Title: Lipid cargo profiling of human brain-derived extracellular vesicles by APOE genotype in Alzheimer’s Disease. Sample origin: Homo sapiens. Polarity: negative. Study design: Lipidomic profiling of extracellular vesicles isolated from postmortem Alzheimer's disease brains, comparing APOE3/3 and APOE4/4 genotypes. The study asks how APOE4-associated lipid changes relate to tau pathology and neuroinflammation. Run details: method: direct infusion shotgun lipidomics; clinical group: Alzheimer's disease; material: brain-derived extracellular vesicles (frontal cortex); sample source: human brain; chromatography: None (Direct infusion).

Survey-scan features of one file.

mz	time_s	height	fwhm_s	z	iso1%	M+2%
958.924	147	2.5e4	4	-	-	-
889.673	148	1.8e5	3	-	-	-
846.659	148	1.7e5	2	1	36	-
743.543	148	1.7e5	2	-	-	-
580.326	148	1.7e5	2	-	-	-
685.592	148	1.7e5	2	-	-	-
658.527	148	1.6e5	4	-	-	-
711.480	148	1.6e5	2	-	-	-
934.665	148	1.5e5	2	-	-	-
849.661	148	1.5e5	2	1	38	-
902.606	148	1.5e5	2	-	-	-
847.554	148	1.5e5	2	-	-	-
825.580	148	1.4e5	2	-	-	-
738.504	148	1.4e5	2	1	73	-
725.477	148	1.4e5	3	-	-	-
933.536	148	1.4e5	2	-	-	-
775.534	148	1.3e5	3	-	-	-
674.485	148	1.3e5	2	-	-	-
874.609	148	1.2e5	2	-	-	-
862.609	148	1.2e5	2	-	-	-
791.557	148	1.2e5	3	-	-	-
850.637	148	1.2e5	3	-	-	-
778.517	148	1.2e5	3	-	-	-
764.559	148	1.2e5	2	-	-	-
807.553	148	1.1e5	2	-	-	-
659.520	148	1.1e5	2	-	-	-
826.491	148	1.1e5	2	-	-	-
701.532	148	1.1e5	2	-	-	-
772.552	148	1.1e5	3	-	-	-
832.645	148	1.1e5	3	-	-	-
932.524	148	1.1e5	2	-	-	-
842.628	148	1.0e5	2	-	-	-
859.534	148	9.8e4	2	-	-	-
700.486	148	9.6e4	3	-	-	-
681.579	148	9.6e4	2	-	-	-
834.566	148	9.5e4	12	-	-	-
814.525	148	9.5e4	2	-	-	-
823.532	148	9.4e4	3	-	-	-
915.644	148	9.1e4	2	-	-	-
582.284	148	8.6e4	4	-	-	-
844.535	148	8.4e4	2	-	-	-
736.990	148	8.3e4	13	-	-	-
727.493	148	8.3e4	3	-	-	-
748.502	148	8.2e4	2	-	-	-
867.596	148	7.9e4	2	-	-	-
830.520	148	7.6e4	13	-	-	-
823.565	148	7.2e4	3	-	-	-
846.504	148	7.0e4	3	-	-	-
763.527	148	6.8e4	5	-	-	-
853.580	148	6.5e4	2	-	-	-
819.554	148	6.5e4	5	-	-	-
889.582	148	6.4e4	4	-	-	-
709.442	148	6.0e4	8	-	-	-
661.547	148	5.8e4	5	-	-	-
795.520	148	5.7e4	5	-	-	-
940.831	148	5.3e4	5	-	-	-
870.515	148	5.3e4	5	-	-	-
890.603	148	5.2e4	3	-	-	-
854.522	148	5.1e4	5	-	-	-
606.378	148	5.0e4	9	-	-	-
595.890	148	4.8e4	3	-	-	-
652.480	148	4.8e4	4	-	-	-
676.950	148	4.6e4	6	-	-	-
664.348	149	4.0e4	5	-	-	-
687.480	149	3.8e4	4	-	-	-
710.953	150	3.3e4	10	-	-	-
836.849	150	2.8e4	4	-	-	-
875.659	152	1.7e5	8	-	-	-
809.517	152	1.6e5	8	-	-	-
739.535	152	1.6e5	2	-	-	-
818.550	152	1.5e5	7	-	-	-
850.637	152	1.5e5	9	-	-	-
914.640	152	1.5e5	8	-	-	-
888.568	152	1.4e5	2	-	-	-
861.663	152	1.4e5	8	-	-	-
774.544	152	1.3e5	8	-	-	-
859.536	152	1.3e5	3	-	-	-
836.620	152	1.3e5	4	-	-	-
767.544	152	1.3e5	3	-	-	-
900.625	152	1.3e5	9	-	-	-
754.539	152	1.3e5	8	-	-	-
792.555	152	1.2e5	8	-	-	-
764.524	152	1.2e5	8	-	-	-
780.570	152	1.1e5	2	-	-	-
853.509	152	1.1e5	8	-	-	-
656.512	152	1.1e5	8	-	-	-
933.537	152	1.1e5	3	-	-	-
936.843	152	1.1e5	15	-	-	-
903.609	152	1.0e5	9	-	-	-
817.537	152	1.0e5	3	-	-	-
842.628	152	1.0e5	9	-	-	-
752.501	152	1.0e5	8	1	67	-
865.573	152	1.0e5	3	-	-	-
619.918	152	9.9e4	8	-	-	-
585.435	152	9.7e4	4	-	-	-
854.502	152	9.3e4	8	1	56	-
856.537	152	9.2e4	12	-	-	-
721.504	152	9.1e4	9	-	-	-
601.461	152	9.0e4	8	-	-	-
866.660	152	8.8e4	3	-	-	-
914.585	152	8.6e4	3	-	-	-
694.475	152	8.6e4	8	-	-	-
807.503	152	8.5e4	3	-	-	-
889.583	152	8.4e4	7	-	-	-
872.843	152	8.3e4	8	-	-	-
668.576	152	7.8e4	13	-	-	-
808.511	152	7.5e4	12	-	-	-
826.560	152	7.1e4	9	-	-	-
729.564	152	6.8e4	10	-	-	-
727.474	152	6.5e4	7	-	-	-
723.498	152	6.0e4	2	-	-	-
891.671	152	5.7e4	4	-	-	-
845.631	152	5.4e4	4	-	-	-
657.506	152	5.3e4	9	-	-	-
859.628	152	5.2e4	8	-	-	-
698.974	152	5.0e4	2	-	-	-
634.337	152	5.0e4	7	-	-	-
772.536	152	4.7e4	6	-	-	-
802.960	152	4.5e4	4	-	-	-
835.648	152	4.3e4	10	-	-	-
699.981	153	7.6e4	8	-	-	-
595.388	153	6.1e4	15	-	-	-
733.492	153	5.0e4	6	-	-	-
752.560	153	4.3e4	4	-	-	-
781.537	154	7.6e4	10	-	-	-
832.515	154	4.3e4	5	-	-	-
809.554	155	1.1e5	8	-	-	-
782.532	155	8.2e4	8	-	-	-
740.483	155	4.1e4	12	-	-	-
842.593	155	1.7e5	8	-	-	-
832.551	155	1.7e5	6	-	-	-
631.489	155	1.6e5	6	-	-	-
844.564	155	1.6e5	10	1	68	-
708.438	155	1.5e5	7	1	41	-
913.583	155	1.5e5	5	-	-	-
860.943	155	1.5e5	39	-	-	-
786.568	155	1.5e5	6	-	-	-
849.663	155	1.5e5	6	-	-	-
821.632	155	1.5e5	6	-	-	-
848.654	155	1.4e5	8	-	-	-
894.626	155	1.4e5	5	-	-	-
791.559	155	1.4e5	6	-	-	-
852.577	155	1.3e5	6	1	58	-
776.559	155	1.3e5	9	-	-	-
749.535	155	1.2e5	5	-	-	-
759.538	155	1.2e5	8	-	-	-
596.358	155	1.1e5	8	-	-	-
757.503	155	1.1e5	5	-	-	-
844.535	155	1.1e5	8	1	45	-
902.936	155	1.1e5	8	-	-	-
723.480	155	1.1e5	5	-	-	-
804.540	155	1.1e5	5	-	-	-
791.543	155	1.1e5	10	-	-	-
701.495	155	1.1e5	5	-	-	-
892.535	155	9.8e4	9	-	-	-
844.608	155	9.5e4	6	-	-	-
700.502	155	9.5e4	9	-	-	-
810.565	155	9.5e4	7	-	-	-
915.644	155	9.3e4	5	-	-	-
803.528	155	9.2e4	8	-	-	-
763.570	155	9.2e4	6	-	-	-
930.636	155	9.1e4	8	-	-	-
779.581	155	8.8e4	5	-	-	-
934.539	155	8.5e4	5	-	-	-
875.613	155	8.3e4	5	-	-	-
870.515	155	8.3e4	4	-	-	-
890.603	155	8.2e4	4	-	-	-
821.518	155	8.1e4	6	-	-	-
756.518	155	8.0e4	6	-	-	-
670.592	155	7.9e4	5	-	-	-
986.936	155	7.5e4	9	-	-	-
830.554	155	7.3e4	6	-	-	-
631.509	155	7.1e4	6	-	-	-
917.541	155	7.1e4	4	-	-	-
562.315	155	7.0e4	8	-	-	-
810.946	155	7.0e4	8	-	-	-
818.629	155	7.0e4	14	-	-	-
741.489	155	6.8e4	15	-	-	-
916.619	155	6.8e4	4	-	-	-
974.790	155	6.8e4	10	-	-	-
827.521	155	6.7e4	9	-	-	-
751.529	155	6.7e4	8	-	-	-
659.948	155	6.7e4	4	-	-	-
888.852	155	6.6e4	12	-	-	-
734.500	155	6.6e4	9	-	-	-
754.577	155	6.6e4	8	-	-	-
828.539	155	6.2e4	4	-	-	-
860.596	155	6.1e4	7	-	-	-
876.652	155	6.1e4	8	-	-	-
740.538	155	6.0e4	5	-	-	-
984.828	155	6.0e4	10	-	-	-
736.989	155	6.0e4	4	-	-	-
958.923	155	6.0e4	4	-	-	-
677.492	155	6.0e4	13	-	-	-
856.498	155	5.9e4	4	-	-	-
819.553	155	5.9e4	5	-	-	-
806.532	155	5.8e4	9	-	-	-
794.951	155	5.7e4	10	-	-	-
920.946	155	5.7e4	13	-	-	-
556.305	155	5.7e4	8	-	-	-
765.553	155	5.7e4	4	-	-	-
740.012	155	5.7e4	7	-	-	-
843.632	155	5.6e4	5	-	-	-
780.517	155	5.5e4	7	-	-	-
652.480	155	5.4e4	9	-	-	-
608.321	155	5.4e4	4	-	-	-
808.565	155	5.4e4	13	-	-	-
880.611	155	5.2e4	3	-	-	-
604.480	155	5.2e4	4	-	-	-
837.624	155	4.8e4	6	3	81	-
790.538	156	1.2e5	8	-	-	-
727.492	156	7.2e4	5	-	-	-
900.528	156	6.6e4	7	-	-	-
847.664	156	5.6e4	4	-	-	-
788.976	156	5.4e4	9	-	-	-
821.536	156	5.0e4	7	-	-	-
769.504	157	1.2e5	6	-	-	-
728.562	157	1.1e5	8	-	-	-
892.646	157	9.4e4	5	-	-	-
772.552	157	9.3e4	8	-	-	-
949.530	157	8.6e4	12	-	-	-
739.510	157	8.2e4	8	-	-	-
700.487	157	8.0e4	9	-	-	-
599.321	157	6.5e4	5	-	-	-
971.945	157	6.2e4	9	-	-	-
812.510	157	6.1e4	10	-	-	-
710.953	157	5.0e4	7	-	-	-
839.642	157	4.7e4	8	-	-	-
795.598	158	1.5e5	9	-	-	-
943.806	158	5.8e4	6	-	-	-
650.368	158	5.4e4	5	-	-	-
660.956	158	5.4e4	19	-	-	-
726.481	158	5.4e4	9	-	-	-
860.657	158	4.8e4	5	-	-	-
902.607	158	1.5e5	6	-	-	-
772.523	158	1.5e5	9	-	-	-
874.609	158	1.3e5	6	-	-	-
604.517	158	1.1e5	6	-	-	-
932.524	158	1.1e5	6	-	-	-
710.624	158	7.9e4	6	-	-	-
794.568	158	7.2e4	7	-	-	-
657.505	158	6.7e4	4	-	-	-
799.567	158	6.4e4	11	-	-	-
628.480	158	6.0e4	30	-	-	-
795.519	158	5.6e4	2	-	-	-
802.960	158	5.3e4	4	-	-	-
842.549	158	4.9e4	6	-	-	-
655.564	158	4.1e4	3	-	-	-
804.516	158	3.7e4	2	-	-	-
654.949	161	2.9e4	4	-	-	-
687.479	161	2.2e4	5	-	-	-
910.465	161	3.8e4	4	-	-	-
975.836	161	3.3e4	7	-	-	-
765.527	161	3.1e4	7	-	-	-
581.329	162	4.6e4	6	-	-	-
740.524	162	4.4e4	5	-	-	-
835.569	162	3.8e4	8	-	-	-
778.539	162	3.5e4	3	-	-	-
968.832	162	3.0e4	7	-	-	-
595.890	162	3.0e4	5	-	-	-
560.591	162	5.6e4	24	-	-	-
558.594	162	4.4e4	9	-	-	-
694.957	162	3.6e4	7	-	-	-
878.667	162	3.4e4	5	-	-	-
620.357	162	3.0e4	4	-	-	-
591.404	162	2.8e4	5	-	-	-
676.949	163	3.7e4	7	-	-	-
794.951	163	3.3e4	4	-	-	-
654.949	165	4.0e4	3	-	-	-
833.520	167	1.7e5	5	-	-	-
941.807	167	1.7e5	5	-	-	-
806.549	167	1.7e5	5	-	-	-
770.954	167	1.6e5	41	-	-	-
778.578	167	1.6e5	2	1	48	-
849.549	167	1.5e5	2	-	-	-
863.640	167	1.5e5	5	-	-	-
866.594	167	1.4e5	3	1	57	-
797.566	167	1.4e5	5	-	-	-
809.517	167	1.4e5	5	-	-	-
825.549	167	1.4e5	2	-	-	-
696.607	167	1.3e5	5	1	45	-
751.549	167	1.3e5	5	-	-	-
769.504	167	1.3e5	5	-	-	-
619.417	167	1.2e5	6	-	-	-
556.318	167	1.2e5	5	-	-	-
586.316	167	1.2e5	5	-	-	-
900.625	167	1.1e5	6	-	-	-
862.609	167	1.1e5	5	-	-	-
777.566	167	9.8e4	5	-	-	-
850.648	167	9.8e4	2	-	-	-
809.554	167	9.7e4	5	-	-	-
636.353	167	9.6e4	3	-	-	-
841.581	167	9.6e4	6	-	-	-
711.981	167	9.5e4	6	-	-	-
973.785	167	9.2e4	6	1	80	-
818.551	167	9.1e4	5	-	-	-
803.528	167	9.1e4	5	-	-	-
844.535	167	8.6e4	5	1	73	-
903.610	167	8.6e4	3	-	-	-
710.623	167	8.5e4	5	-	-	-
558.333	167	8.3e4	5	-	-	-
843.596	167	8.2e4	4	1	85	-
772.552	167	8.1e4	5	-	-	-
858.625	167	8.1e4	2	1	79	-
882.513	167	8.0e4	7	-	-	-
743.488	167	7.9e4	5	-	-	-
781.537	167	7.5e4	5	-	-	-
694.475	167	7.4e4	5	-	-	-
599.321	167	7.1e4	2	-	-	-
807.503	167	6.6e4	6	-	-	-
900.527	167	6.5e4	6	-	-	-
856.536	167	6.5e4	6	-	-	-
675.942	167	6.5e4	3	-	-	-
723.498	167	6.1e4	6	-	-	-
808.511	167	6.0e4	9	-	-	-
949.530	167	5.9e4	6	-	-	-
769.519	167	5.6e4	6	-	-	-
634.336	167	5.6e4	4	-	-	-
769.572	167	5.5e4	18	-	-	-
808.565	167	5.4e4	6	-	-	-
576.955	167	4.9e4	3	-	-	-
661.547	167	4.6e4	7	-	-	-
732.485	167	4.1e4	3	-	-	-
658.573	167	4.1e4	14	-	-	-
785.517	167	3.6e4	4	-	-	-
574.479	167	1.6e5	6	-	-	-
737.495	167	1.5e5	5	-	-	-
933.537	167	1.5e5	3	1	50	-
846.660	167	1.3e5	5	1	39	-
739.534	167	1.1e5	5	-	-	-
778.517	167	1.1e5	5	1	60	-
904.950	167	1.1e5	5	-	-	-
715.005	167	1.1e5	3	-	-	-
699.479	167	1.1e5	5	-	-	-
817.536	167	1.1e5	5	1	77	-
744.519	167	1.1e5	5	-	-	-
757.503	167	9.6e4	5	-	-	-
826.518	167	9.4e4	5	1	43	-
880.499	167	9.4e4	5	-	-	-
717.528	167	9.1e4	5	-	-	-
760.551	167	8.6e4	6	-	-	-
798.530	167	8.6e4	9	-	-	-
643.555	167	7.8e4	5	-	-	-
578.275	167	7.7e4	6	-	-	-
727.474	167	7.6e4	6	-	-	-
870.515	167	7.4e4	6	-	-	-
754.517	167	7.4e4	7	-	-	-
733.995	167	7.4e4	4	-	-	-
833.554	167	7.3e4	5	-	-	-
740.013	167	7.2e4	5	-	-	-
840.534	167	6.9e4	6	-	-	-
805.544	167	6.9e4	4	-	-	-
830.520	167	6.7e4	7	-	-	-
820.951	167	6.6e4	6	-	-	-
562.588	167	6.5e4	23	-	-	-
740.984	167	6.4e4	4	-	-	-
832.609	167	5.2e4	7	-	-	-
908.927	167	5.0e4	7	-	-	-
834.951	167	4.5e4	9	-	-	-
828.539	167	4.4e4	6	-	-	-
752.851	167	4.4e4	17	-	-	-
652.480	167	4.0e4	4	-	-	-
827.494	169	3.8e4	8	-	-	-
784.513	169	8.2e4	7	-	-	-
902.841	169	6.6e4	10	-	-	-
734.499	169	5.9e4	11	-	-	-
821.519	169	5.8e4	5	-	-	-
860.595	169	5.7e4	4	-	-	-
902.547	169	5.3e4	4	-	-	-
810.946	169	4.5e4	11	-	-	-
660.524	169	4.4e4	7	-	-	-
693.472	170	1.6e5	5	-	-	-
842.593	170	1.5e5	5	-	-	-
785.554	170	1.5e5	5	-	-	-
801.549	170	1.4e5	3	-	-	-
832.551	170	1.4e5	5	-	-	-
914.640	170	1.2e5	5	-	-	-
852.577	170	1.2e5	5	-	-	-
836.580	170	1.1e5	3	1	71	-
861.663	170	1.0e5	6	-	-	-
745.559	170	9.5e4	5	-	-	-
739.005	170	9.1e4	5	-	-	-
871.951	170	8.0e4	12	-	-	-
851.639	170	7.4e4	5	-	-	-
752.561	170	5.7e4	6	-	-	-
746.508	170	5.5e4	7	-	-	-
878.668	170	5.0e4	6	-	-	-
845.612	170	4.9e4	3	-	-	-
727.529	170	4.7e4	6	-	-	-
876.653	170	4.4e4	8	-	-	-
737.997	170	9.6e4	6	-	-	-
589.498	170	7.7e4	12	-	-	-
700.988	170	7.3e4	5	2	136	-
668.379	170	6.3e4	6	-	-	-
839.642	170	6.1e4	9	-	-	-
860.538	170	5.8e4	10	-	-	-
802.960	170	4.9e4	8	-	-	-
890.603	170	4.4e4	4	-	-	-
819.616	173	3.6e4	5	-	-	-
834.951	173	3.4e4	4	-	-	-
